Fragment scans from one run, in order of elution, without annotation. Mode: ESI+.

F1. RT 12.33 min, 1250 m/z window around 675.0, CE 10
**+ (<10%)** 92.06 98.97 100.96 124.97 136.07 186.24 213.26 242.30 304.50 349.21 377.20 379.20 429.28 432.30 711.48 712.48
**++ (10-30%)** 84.97 201.06 212.25 279.12 305.33 431.30
**+++ (>30%)** 91.06 304.33

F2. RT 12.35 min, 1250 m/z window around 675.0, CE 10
**+ (<10%)** 100.96 124.97 136.07 186.24 280.12 305.18 337.14 349.21 365.17 377.20 379.19 393.24 429.28 432.30 437.27 481.30 662.46 711.48
**++ (10-30%)** 98.97 201.06 212.25 242.30 279.12 305.33
**+++ (>30%)** 84.97 91.06 304.33 431.30

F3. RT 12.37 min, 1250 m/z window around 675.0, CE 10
**+ (<10%)** 100.96 124.97 214.93 280.12 305.18 337.14 365.18 377.20 379.19 393.24 437.27 481.30
**++ (10-30%)** 98.97 136.07 186.24 212.25 242.30 305.33 349.21 429.28 432.30 662.46
**+++ (>30%)** 84.97 91.06 201.06 279.12 304.33 431.30

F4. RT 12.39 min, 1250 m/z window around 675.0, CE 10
**+ (<10%)** 124.97 126.00 133.10 156.90 214.94 280.12 305.18 349.21 365.17 379.19 437.27 481.30
**++ (10-30%)** 98.97 100.97 136.07 186.24 212.25 242.30 305.33 393.24 429.28 432.30
**+++ (>30%)** 84.97 91.06 201.06 279.12 304.33 431.30

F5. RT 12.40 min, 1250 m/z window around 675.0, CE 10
**+ (<10%)** 100.96 124.97 280.12 305.18 337.14 349.21 365.18 393.24 437.27 1288.31
**++ (10-30%)** 91.06 98.97 136.07 186.24 212.25 242.30 305.33 413.29 429.28 432.30 755.50 1288.46 1288.61
**+++ (>30%)** 84.97 201.06 279.12 304.33 431.30

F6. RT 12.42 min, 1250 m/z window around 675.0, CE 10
**+ (<10%)** 305.33
**++ (10-30%)** 91.06 98.97 100.96 124.97 136.07 186.24 212.25 242.30 280.12 337.14 349.21 365.18 393.24 429.28 432.30 573.38 755.50 1288.18 1288.32 1288.45 1288.60 1288.75
**+++ (>30%)** 84.97 201.06 279.12 304.33 431.30

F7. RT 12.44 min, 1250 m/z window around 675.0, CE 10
**++ (10-30%)** 91.06 100.96 124.97 136.07 173.07 186.24 242.30 280.12 305.18 349.21 365.18 393.24 432.30 437.27 481.30 573.38 755.50 1288.33 1288.46 1288.59 1288.74
**+++ (>30%)** 84.97 98.97 201.06 279.12 304.32 429.28 431.30

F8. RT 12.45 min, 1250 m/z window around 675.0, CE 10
**++ (10-30%)** 91.06 100.96 136.07 186.24 242.30 280.12 304.33 305.18 349.21 365.18 393.24 429.28 432.30 437.27 481.30 706.49 1127.66 1244.74 1245.02 1288.18 1288.33 1288.47 1288.61
**+++ (>30%)** 84.97 98.97 201.06 279.12 431.30

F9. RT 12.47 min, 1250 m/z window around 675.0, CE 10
**++ (10-30%)** 91.06 100.97 124.97 136.07 186.24 242.30 280.12 304.32 305.18 349.21 365.18 393.24 429.28 432.30 481.30 1244.73 1244.88 1245.02 1288.19 1288.32 1288.46 1288.60 1288.74
**+++ (>30%)** 84.97 98.97 201.06 279.12 431.30

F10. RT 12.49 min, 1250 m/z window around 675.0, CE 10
**++ (10-30%)** 91.06 100.97 124.97 133.10 136.07 186.24 242.30 280.12 304.33 305.18 349.21 365.17 393.24 421.23 437.27 481.30 1244.60 1244.74 1244.88 1245.02 1288.32 1288.47 1288.60
**+++ (>30%)** 84.97 98.97 201.06 279.12 431.30

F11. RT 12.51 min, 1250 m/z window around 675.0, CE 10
**++ (10-30%)** 91.06 98.99 100.96 124.97 136.07 186.24 242.30 280.12 304.32 305.18 337.14 349.21 393.24 431.30 437.27 617.41 799.53 1244.73 1244.88 1288.32 1288.45 1288.61 1288.75
**+++ (>30%)** 84.97 98.97 201.06 279.12 421.23

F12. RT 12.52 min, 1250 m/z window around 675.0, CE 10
**++ (10-30%)** 91.06 98.99 100.96 124.97 136.07 186.24 242.30 256.32 280.12 304.33 305.18 349.21 365.18 393.24 431.30 437.27 481.30 799.54 1244.88 1245.02 1288.33 1288.46 1288.61
**+++ (>30%)** 84.97 98.97 201.06 279.12 421.23

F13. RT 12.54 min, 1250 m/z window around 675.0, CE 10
**++ (10-30%)** 91.06 98.99 100.97 124.97 136.07 186.24 242.30 256.32 280.12 304.32 305.18 349.21 365.18 379.19 393.24 421.23 431.30 437.27 541.34 1244.74 1245.03 1288.46 1288.60 1288.75
**+++ (>30%)** 84.97 98.97 201.06 279.12

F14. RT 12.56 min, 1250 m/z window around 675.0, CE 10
**++ (10-30%)** 91.06 98.99 100.96 124.97 136.07 186.24 256.32 261.15 280.12 304.33 305.18 349.21 351.16 365.18 379.19 393.24 437.27 457.31 481.30 541.34 1244.73 1244.88 1288.60
**+++ (>30%)** 84.97 98.97 201.06 242.30 279.12

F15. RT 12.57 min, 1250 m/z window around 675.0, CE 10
**++ (10-30%)** 91.06 98.99 100.97 124.97 136.07 186.24 235.19 259.09 261.15 262.16 277.20 280.12 305.18 333.17 349.21 365.18 379.20 393.24 437.27 457.32 469.22 481.30 505.38
**+++ (>30%)** 84.97 98.97 201.06 242.30 279.12

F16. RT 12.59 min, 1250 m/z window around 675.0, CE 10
**++ (10-30%)** 98.99 100.96 124.97 136.07 186.24 235.19 259.09 262.17 277.10 277.20 280.12 301.10 305.18 333.17 339.18 349.21 351.16 365.18 393.24 437.27 481.30 505.37 643.60
**+++ (>30%)** 84.97 98.97 201.06 242.30 279.12

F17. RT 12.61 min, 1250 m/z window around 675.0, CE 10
**++ (10-30%)** 100.96 124.97 136.07 186.24 214.94 235.19 259.09 261.15 262.16 277.20 280.12 305.18 333.17 349.21 351.16 365.18 379.19 393.24 437.27 481.30 495.28 525.33
**+++ (>30%)** 84.97 98.97 201.06 242.30 279.12 505.36

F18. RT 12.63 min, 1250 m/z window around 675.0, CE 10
**++ (10-30%)** 91.06 100.97 124.97 133.10 136.07 186.24 214.94 261.15 280.12 305.18 337.14 349.21 351.16 365.18 379.19 393.24 437.27 481.30 495.28 503.36 506.37 525.33
**+++ (>30%)** 84.97 98.97 201.06 242.30 279.12 505.36

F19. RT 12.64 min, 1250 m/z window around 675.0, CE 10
**++ (10-30%)** 91.06 100.96 124.97 133.10 136.07 186.24 280.12 305.18 337.14 349.21 365.18 379.19 393.24 399.28 437.27 465.26 481.30 503.36 506.38 585.37
**+++ (>30%)** 84.97 98.97 201.06 242.30 279.12 376.29 398.27 505.37

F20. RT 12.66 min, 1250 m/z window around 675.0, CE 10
**+ (<10%)** 98.97 201.06 209.15 242.30 292.23 293.21 302.21 400.28 414.25 421.35 465.26 505.38 585.37
**++ (10-30%)** 84.97 279.12 377.29 399.28
**+++ (>30%)** 376.29 398.28

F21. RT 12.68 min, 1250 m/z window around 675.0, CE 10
**+ (<10%)** 84.97 201.06 279.12 302.21 398.47 400.28 414.25 421.35 505.38
**++ (10-30%)** 377.29 399.28
**+++ (>30%)** 376.29 398.28

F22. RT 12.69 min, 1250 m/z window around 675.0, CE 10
**+ (<10%)** 84.97 201.06 279.12 302.21 398.47 400.28 414.25 421.35 505.38
**++ (10-30%)** 377.29 399.28
**+++ (>30%)** 376.29 398.28

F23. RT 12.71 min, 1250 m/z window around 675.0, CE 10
**+ (<10%)** 98.97 201.06 279.12 302.21 398.47 400.28 414.25 421.35 505.38
**++ (10-30%)** 84.97 377.29 399.28
**+++ (>30%)** 376.29 398.28

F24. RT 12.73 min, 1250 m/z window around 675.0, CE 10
**+ (<10%)** 98.97 100.97 124.97 136.07 186.24 242.30 302.21 349.21 365.17 393.24 400.28 414.25 421.35 437.23 503.36 506.38 539.31 549.37 557.34
**++ (10-30%)** 84.97 201.06 279.12 377.29 399.28 505.38
**+++ (>30%)** 376.29 398.28

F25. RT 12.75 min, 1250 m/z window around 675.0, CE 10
**+ (<10%)** 100.96 124.97 136.07 186.24 305.18 337.14 349.21 365.18 379.19 393.24 414.25 437.23 506.38 540.32
**++ (10-30%)** 98.97 201.06 242.30 377.29 399.28 503.36 539.31 549.37 629.41
**+++ (>30%)** 84.97 279.12 376.29 398.28 505.38

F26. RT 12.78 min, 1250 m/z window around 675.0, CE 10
**++ (10-30%)** 100.97 124.97 136.07 186.24 240.25 242.30 305.18 349.21 365.18 379.19 399.28 427.24 437.27 503.36 506.38 509.29 539.31 549.38 602.38
**+++ (>30%)** 84.97 98.97 201.06 279.12 376.29 398.27 505.38 601.37 629.40

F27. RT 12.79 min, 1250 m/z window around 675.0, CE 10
**++ (10-30%)** 100.96 124.97 136.07 186.24 242.30 280.12 294.23 349.21 365.18 365.31 379.19 393.24 399.28 437.27 503.36 509.29 545.38 602.38 629.40
**+++ (>30%)** 84.97 98.97 201.06 240.25 279.12 376.29 398.28 505.38 601.37

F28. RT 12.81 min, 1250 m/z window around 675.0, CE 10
**++ (10-30%)** 100.96 124.97 136.07 186.24 242.30 305.18 316.35 337.14 349.21 365.18 365.31 372.34 376.29 379.19 393.24 437.27 501.35 503.36 509.29 545.38 601.37
**+++ (>30%)** 84.97 98.97 201.06 240.25 279.12 398.28 505.38

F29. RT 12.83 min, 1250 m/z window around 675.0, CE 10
**++ (10-30%)** 100.96 136.07 186.24 280.12 305.18 316.35 349.21 365.18 365.31 376.29 379.19 393.24 437.27 501.35 503.36 505.38 545.38 593.40 645.40
**+++ (>30%)** 84.97 98.97 201.06 240.25 242.30 279.12 372.34 398.27 583.34

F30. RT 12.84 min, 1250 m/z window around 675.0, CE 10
**++ (10-30%)** 100.97 124.97 136.07 186.24 242.30 280.12 305.18 316.35 337.14 349.21 365.18 379.19 393.24 398.27 437.27 481.30 505.38 584.34 673.44
**+++ (>30%)** 84.97 98.97 201.06 240.25 279.12 372.34 583.34 593.40 645.40

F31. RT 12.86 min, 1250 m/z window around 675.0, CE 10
**++ (10-30%)** 100.97 124.97 136.07 186.24 240.25 242.30 305.18 337.14 349.21 365.18 372.34 379.19 393.24 398.27 437.27 475.33 501.35 505.38 584.34 645.40 674.44
**+++ (>30%)** 84.97 98.97 201.06 279.12 583.34 593.40 673.43

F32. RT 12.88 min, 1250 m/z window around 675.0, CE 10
**++ (10-30%)** 100.96 124.97 136.07 186.24 240.25 242.30 280.12 305.18 337.14 349.21 351.16 365.18 379.19 393.24 398.27 437.27 475.33 481.30 501.34 593.41 645.40 649.43
**+++ (>30%)** 84.97 98.97 201.06 279.12 583.34 673.43

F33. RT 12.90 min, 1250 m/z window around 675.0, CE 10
**++ (10-30%)** 100.96 124.97 133.10 136.07 186.24 214.93 240.25 242.30 280.12 305.18 337.14 349.21 351.16 365.18 379.19 393.24 437.27 475.33 481.30 553.32 583.34 589.41 673.44 689.43
**+++ (>30%)** 84.97 98.97 201.06 279.12

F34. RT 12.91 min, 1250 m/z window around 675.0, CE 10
**++ (10-30%)** 100.96 124.97 133.10 136.07 186.24 214.93 240.25 242.30 280.12 305.18 337.14 349.21 351.16 365.18 379.19 393.24 437.27 475.33 481.30 545.38 553.32 589.40 689.43 690.44
**+++ (>30%)** 84.97 98.97 201.06 279.12

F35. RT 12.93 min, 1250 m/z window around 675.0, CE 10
**+ (<10%)** 136.07 158.20 280.12 305.18 337.14 437.27 481.30 637.44
**++ (10-30%)** 98.97 100.97 186.24 240.25 242.30 299.38 349.21 365.18 379.19 393.24 475.33 545.38 627.37 628.37 689.43 717.46
**+++ (>30%)** 84.97 201.06 279.12 298.37

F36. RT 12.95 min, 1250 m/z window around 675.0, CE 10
**+ (<10%)** 100.97 136.07 158.20 242.30 305.18 337.14 343.24 349.21 351.16 365.18 379.19 393.24 437.27 475.33 481.30 501.34 628.38 629.38 637.43 717.47
**++ (10-30%)** 98.97 186.24 201.06 279.12 299.38 627.37
**+++ (>30%)** 84.97 298.37

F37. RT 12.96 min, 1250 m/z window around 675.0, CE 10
**+ (<10%)** 100.96 133.08 136.07 158.20 280.12 305.18 337.14 349.21 365.18 379.19 393.24 437.27 475.33 545.38 628.38 637.43
**++ (10-30%)** 98.97 186.24 201.06 242.30 279.12 299.38 343.24 453.23 627.37 717.46
**+++ (>30%)** 84.97 298.37

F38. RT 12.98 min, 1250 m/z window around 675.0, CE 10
**++ (10-30%)** 100.96 121.04 186.24 242.30 280.12 282.30 299.38 305.18 337.14 349.21 365.18 379.19 393.24 423.24 437.27 454.23 545.38 717.46 733.46
**+++ (>30%)** 84.97 98.97 133.08 201.06 279.12 298.37 343.24 453.23 627.37

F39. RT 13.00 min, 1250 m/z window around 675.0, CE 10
**++ (10-30%)** 100.96 121.04 124.97 133.08 136.07 149.07 186.24 242.30 282.30 299.37 305.18 337.14 349.21 365.17 379.19 393.24 437.27 454.23 597.35 627.37
**+++ (>30%)** 84.97 98.97 201.06 279.12 298.37 343.24 423.23 453.23

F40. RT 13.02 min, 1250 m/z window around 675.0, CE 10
**++ (10-30%)** 100.96 121.04 124.97 133.08 133.10 136.07 186.24 242.30 280.12 305.18 337.14 343.24 349.21 351.16 365.18 379.19 393.24 423.23 437.27 453.23 481.30 671.40 761.49
**+++ (>30%)** 84.97 98.97 201.06 279.12 298.37

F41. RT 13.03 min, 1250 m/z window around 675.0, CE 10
**++ (10-30%)** 100.97 124.97 133.10 136.07 186.24 242.30 280.12 305.18 337.14 349.21 351.16 365.18 379.19 393.24 437.27 453.23 481.30 672.40 673.40 681.46 737.49 761.49
**+++ (>30%)** 84.97 98.97 201.06 279.12 298.37 671.40

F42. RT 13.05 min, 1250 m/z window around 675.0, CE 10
**++ (10-30%)** 100.96 124.97 133.10 136.07 186.24 242.30 261.15 280.12 298.37 305.18 337.14 349.21 351.16 365.18 379.19 393.24 437.27 481.30 525.33 672.41 673.41 681.46 761.49
**+++ (>30%)** 84.97 98.97 201.06 279.12 671.40

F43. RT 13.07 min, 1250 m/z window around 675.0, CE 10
**++ (10-30%)** 100.97 124.97 133.10 136.07 186.24 214.94 242.30 261.15 280.12 298.37 305.18 337.14 349.21 351.16 365.18 379.19 393.24 437.27 481.30 525.33 545.38 589.41 672.41
**+++ (>30%)** 84.97 98.97 201.06 279.12 671.40

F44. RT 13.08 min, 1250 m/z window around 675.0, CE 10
**++ (10-30%)** 100.97 124.97 133.10 136.07 186.24 214.94 242.30 261.15 280.12 298.37 305.18 337.14 349.21 351.16 365.18 371.19 379.19 393.24 437.27 481.30 501.34 525.33 589.41 671.40
**+++ (>30%)** 84.97 98.97 201.06 279.12

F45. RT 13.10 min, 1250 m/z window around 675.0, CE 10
**++ (10-30%)** 100.97 124.97 133.10 136.07 186.24 214.94 242.30 261.15 280.12 298.37 305.18 337.14 349.21 351.16 365.18 379.19 393.24 437.27 481.30 501.35 525.33 671.40 715.43 805.52
**+++ (>30%)** 84.97 98.97 201.06 279.12

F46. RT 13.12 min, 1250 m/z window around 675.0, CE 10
**++ (10-30%)** 100.96 124.97 133.10 136.07 186.24 214.93 242.30 261.15 280.12 298.37 305.18 337.14 349.21 351.16 365.18 379.19 393.24 437.27 481.30 525.33 716.43 805.52
**+++ (>30%)** 84.97 98.97 201.06 279.12 387.27 715.43

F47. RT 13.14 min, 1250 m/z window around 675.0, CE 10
**++ (10-30%)** 100.97 124.97 133.10 136.07 171.15 186.24 242.30 280.12 298.37 305.18 337.14 349.21 351.16 365.17 379.19 388.27 393.24 403.33 437.27 481.30 525.33 716.44
**+++ (>30%)** 84.97 98.97 201.06 279.12 387.27 715.43

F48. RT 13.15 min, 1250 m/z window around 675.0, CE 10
**++ (10-30%)** 100.96 124.97 127.02 133.10 136.07 171.15 186.24 242.30 280.12 305.18 337.14 349.21 351.16 365.18 379.19 388.27 393.24 403.33 437.27 481.30 525.33 716.44
**+++ (>30%)** 84.97 98.97 201.06 279.12 387.27 715.43

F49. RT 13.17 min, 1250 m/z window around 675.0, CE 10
**++ (10-30%)** 100.96 124.97 133.10 136.07 186.24 242.30 261.15 280.12 281.32 305.18 337.14 349.21 351.16 365.18 379.19 393.24 398.36 403.33 437.27 481.30 525.33 715.43
**+++ (>30%)** 84.97 98.97 127.02 201.06 279.12 387.27

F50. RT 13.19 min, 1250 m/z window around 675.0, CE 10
**++ (10-30%)** 100.96 124.97 127.02 133.10 136.07 186.24 242.30 280.12 281.32 305.18 337.14 349.21 351.16 365.18 379.19 387.27 393.24 437.27 452.22 481.30 525.33 545.38 759.46
**+++ (>30%)** 84.97 98.97 201.06 279.12 296.24

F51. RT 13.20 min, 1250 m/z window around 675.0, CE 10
**++ (10-30%)** 100.96 124.97 127.02 133.08 136.07 186.24 242.30 281.32 305.18 337.14 349.21 351.16 365.18 379.19 393.24 437.27 452.22 453.23 469.22 481.30 525.33 760.46
**+++ (>30%)** 84.97 98.97 201.06 279.12 296.24 759.46

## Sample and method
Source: Homo sapiens
Acquired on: Waters Xevo-G2-S
Material: T cells
Medium: TexMACS with IL-7, IL-15 and 3% human serum
Clinical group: healthy donor
Genotype: untransduced (no CAR)
Extract: 80% methanol
Sample: chromatography: Reversed phase; ACQUITY UPLC HSS T3 (100 x 2.1mm,1.8um)
Title: Metabolomic analysis of CAR T-cells and untransduced T-cells from healthy donor
